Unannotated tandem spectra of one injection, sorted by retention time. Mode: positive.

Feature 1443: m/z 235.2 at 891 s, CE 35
m/z,Relative
86.1,1.000

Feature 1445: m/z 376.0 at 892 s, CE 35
m/z,Relative
308.0,1.000

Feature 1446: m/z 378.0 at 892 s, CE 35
m/z,Relative
310.0,1.000

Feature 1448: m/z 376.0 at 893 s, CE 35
m/z,Relative
308.0,1.000

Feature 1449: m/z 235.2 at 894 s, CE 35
m/z,Relative
86.1,1.000

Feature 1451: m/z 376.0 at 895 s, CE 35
m/z,Relative
308.0,1.000

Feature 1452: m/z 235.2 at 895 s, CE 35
m/z,Relative
86.1,1.000

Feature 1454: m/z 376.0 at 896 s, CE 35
m/z,Relative
308.0,1.000

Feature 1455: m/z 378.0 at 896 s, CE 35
m/z,Relative
309.9,1.000

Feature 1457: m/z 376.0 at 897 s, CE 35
m/z,Relative
308.0,1.000

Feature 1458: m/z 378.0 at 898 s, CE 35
m/z,Relative
310.0,1.000

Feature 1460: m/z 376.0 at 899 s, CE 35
m/z,Relative
308.0,1.000

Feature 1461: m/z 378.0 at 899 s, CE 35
m/z,Relative
310.0,1.000

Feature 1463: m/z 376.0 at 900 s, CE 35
m/z,Relative
308.0,1.000

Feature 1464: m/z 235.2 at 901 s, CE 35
m/z,Relative
86.1,1.000

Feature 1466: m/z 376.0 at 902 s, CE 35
m/z,Relative
308.0,1.000

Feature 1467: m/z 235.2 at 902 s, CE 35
m/z,Relative
86.1,1.000

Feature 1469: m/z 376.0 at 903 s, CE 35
m/z,Relative
308.0,1.000

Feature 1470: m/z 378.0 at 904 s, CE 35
m/z,Relative
310.0,1.000

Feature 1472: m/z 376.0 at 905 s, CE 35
m/z,Relative
308.0,1.000

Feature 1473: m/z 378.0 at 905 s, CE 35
m/z,Relative
310.0,1.000

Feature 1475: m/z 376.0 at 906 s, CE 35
m/z,Relative
308.0,1.000

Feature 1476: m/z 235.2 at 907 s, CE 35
m/z,Relative
86.1,1.000

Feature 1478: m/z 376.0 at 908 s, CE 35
m/z,Relative
308.0,1.000

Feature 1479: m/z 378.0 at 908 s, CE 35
m/z,Relative
310.0,1.000

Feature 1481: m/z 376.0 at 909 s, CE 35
m/z,Relative
308.0,1.000

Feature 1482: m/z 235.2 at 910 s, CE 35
m/z,Relative
86.1,1.000

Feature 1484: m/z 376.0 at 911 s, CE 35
m/z,Relative
308.0,1.000

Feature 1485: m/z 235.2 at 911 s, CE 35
m/z,Relative
86.1,1.000

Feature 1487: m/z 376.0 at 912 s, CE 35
m/z,Relative
308.0,1.000

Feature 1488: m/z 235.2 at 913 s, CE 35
m/z,Relative
86.2,1.000

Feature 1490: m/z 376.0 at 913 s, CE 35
m/z,Relative
308.0,1.000

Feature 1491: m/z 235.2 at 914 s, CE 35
m/z,Relative
86.1,1.000

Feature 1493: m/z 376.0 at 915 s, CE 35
m/z,Relative
308.0,1.000

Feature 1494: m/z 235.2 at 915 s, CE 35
m/z,Relative
86.1,1.000

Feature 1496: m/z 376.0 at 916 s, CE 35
m/z,Relative
308.0,1.000

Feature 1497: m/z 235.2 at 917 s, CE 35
m/z,Relative
86.1,1.000

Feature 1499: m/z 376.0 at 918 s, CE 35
m/z,Relative
308.0,1.000

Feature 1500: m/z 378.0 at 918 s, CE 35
m/z,Relative
310.0,1.000

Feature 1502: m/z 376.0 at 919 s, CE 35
m/z,Relative
308.0,1.000

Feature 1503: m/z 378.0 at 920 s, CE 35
m/z,Relative
310.0,1.000

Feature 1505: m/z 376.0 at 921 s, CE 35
m/z,Relative
308.0,1.000

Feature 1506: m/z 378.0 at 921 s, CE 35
m/z,Relative
310.0,1.000

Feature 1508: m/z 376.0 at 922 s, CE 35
m/z,Relative
308.0,1.000

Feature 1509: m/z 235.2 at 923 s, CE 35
m/z,Relative
86.1,1.000

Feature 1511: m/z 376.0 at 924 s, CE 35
m/z,Relative
308.0,1.000

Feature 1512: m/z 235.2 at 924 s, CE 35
m/z,Relative
86.1,1.000

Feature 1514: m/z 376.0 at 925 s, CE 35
m/z,Relative
308.0,1.000

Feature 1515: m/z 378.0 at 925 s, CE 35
m/z,Relative
310.0,1.000

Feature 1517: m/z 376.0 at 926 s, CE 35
m/z,Relative
308.0,1.000

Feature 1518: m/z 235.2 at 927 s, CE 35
m/z,Relative
86.1,1.000

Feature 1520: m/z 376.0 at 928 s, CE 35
m/z,Relative
308.0,1.000

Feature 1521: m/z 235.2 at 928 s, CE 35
m/z,Relative
86.1,1.000

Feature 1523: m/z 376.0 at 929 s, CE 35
m/z,Relative
308.0,1.000

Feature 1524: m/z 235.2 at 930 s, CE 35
m/z,Relative
86.1,1.000

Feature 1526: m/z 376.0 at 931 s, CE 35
m/z,Relative
308.0,1.000

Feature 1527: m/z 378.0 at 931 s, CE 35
m/z,Relative
310.0,1.000

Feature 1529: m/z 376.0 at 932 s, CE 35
m/z,Relative
308.0,1.000

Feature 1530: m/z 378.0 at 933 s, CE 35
m/z,Relative
310.0,1.000

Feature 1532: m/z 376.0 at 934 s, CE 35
m/z,Relative
308.0,1.000

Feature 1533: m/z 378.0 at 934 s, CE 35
m/z,Relative
310.0,1.000

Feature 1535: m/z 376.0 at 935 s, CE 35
m/z,Relative
308.0,1.000

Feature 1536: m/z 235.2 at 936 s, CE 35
m/z,Relative
86.1,1.000

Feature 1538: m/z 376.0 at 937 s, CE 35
m/z,Relative
308.0,1.000

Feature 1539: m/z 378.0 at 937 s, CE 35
m/z,Relative
310.0,1.000

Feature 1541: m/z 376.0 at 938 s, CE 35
m/z,Relative
308.0,1.000

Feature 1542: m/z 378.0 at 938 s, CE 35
m/z,Relative
310.0,1.000

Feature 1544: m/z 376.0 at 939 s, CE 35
m/z,Relative
307.9,1.000

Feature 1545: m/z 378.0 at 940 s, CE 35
m/z,Relative
310.0,1.000

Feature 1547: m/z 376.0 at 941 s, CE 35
m/z,Relative
308.0,1.000

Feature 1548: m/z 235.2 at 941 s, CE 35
m/z,Relative
86.1,1.000

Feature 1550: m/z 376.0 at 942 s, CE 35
m/z,Relative
308.0,1.000

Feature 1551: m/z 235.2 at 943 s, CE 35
m/z,Relative
86.1,1.000

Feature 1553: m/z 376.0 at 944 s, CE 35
m/z,Relative
308.0,1.000

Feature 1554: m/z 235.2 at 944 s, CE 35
m/z,Relative
86.1,1.000

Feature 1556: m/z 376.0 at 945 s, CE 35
m/z,Relative
308.0,1.000

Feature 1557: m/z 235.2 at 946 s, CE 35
m/z,Relative
86.1,1.000

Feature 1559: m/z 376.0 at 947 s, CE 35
m/z,Relative
308.0,1.000

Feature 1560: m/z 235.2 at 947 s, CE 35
m/z,Relative
86.1,1.000

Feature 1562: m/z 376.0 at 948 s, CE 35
m/z,Relative
308.0,1.000

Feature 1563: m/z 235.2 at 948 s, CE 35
m/z,Relative
86.1,1.000

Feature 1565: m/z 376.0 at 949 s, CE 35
m/z,Relative
308.0,1.000

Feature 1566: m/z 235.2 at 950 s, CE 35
m/z,Relative
86.1,1.000

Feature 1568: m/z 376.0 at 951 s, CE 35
m/z,Relative
308.0,1.000

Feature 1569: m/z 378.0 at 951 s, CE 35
m/z,Relative
310.0,1.000

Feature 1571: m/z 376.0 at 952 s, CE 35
m/z,Relative
308.0,1.000

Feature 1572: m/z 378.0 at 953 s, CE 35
m/z,Relative
310.0,1.000

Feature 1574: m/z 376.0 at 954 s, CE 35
m/z,Relative
308.0,1.000

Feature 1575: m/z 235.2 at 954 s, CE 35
m/z,Relative
86.1,1.000

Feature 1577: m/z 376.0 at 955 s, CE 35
m/z,Relative
308.0,1.000

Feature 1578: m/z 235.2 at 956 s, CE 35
m/z,Relative
86.1,1.000

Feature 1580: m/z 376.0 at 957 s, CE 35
m/z,Relative
307.9,1.000

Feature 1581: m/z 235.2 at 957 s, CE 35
m/z,Relative
86.1,1.000

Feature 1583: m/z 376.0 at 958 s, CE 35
m/z,Relative
308.0,1.000

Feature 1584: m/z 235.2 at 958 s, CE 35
m/z,Relative
86.1,1.000

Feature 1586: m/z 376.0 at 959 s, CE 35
m/z,Relative
308.0,1.000

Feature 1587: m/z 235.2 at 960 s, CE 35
m/z,Relative
86.1,1.000

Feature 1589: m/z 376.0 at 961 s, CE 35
m/z,Relative
308.0,1.000

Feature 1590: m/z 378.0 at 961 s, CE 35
m/z,Relative
310.0,1.000

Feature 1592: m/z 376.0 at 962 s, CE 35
m/z,Relative
308.0,1.000

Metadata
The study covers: Glycyrrhiza glabra, Glycyrrhiza pallidiflora, Glycyrrhiza uralensis
MS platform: LTQ-FT (Thermo Fisher Scientific)
This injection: tissue: leaf; organism: Glycyrrhiza pallidiflora; isolate: KDRI2022_SE34_GP0001
Data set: Comparison of leaf metabolits among Glycyrrhiza species
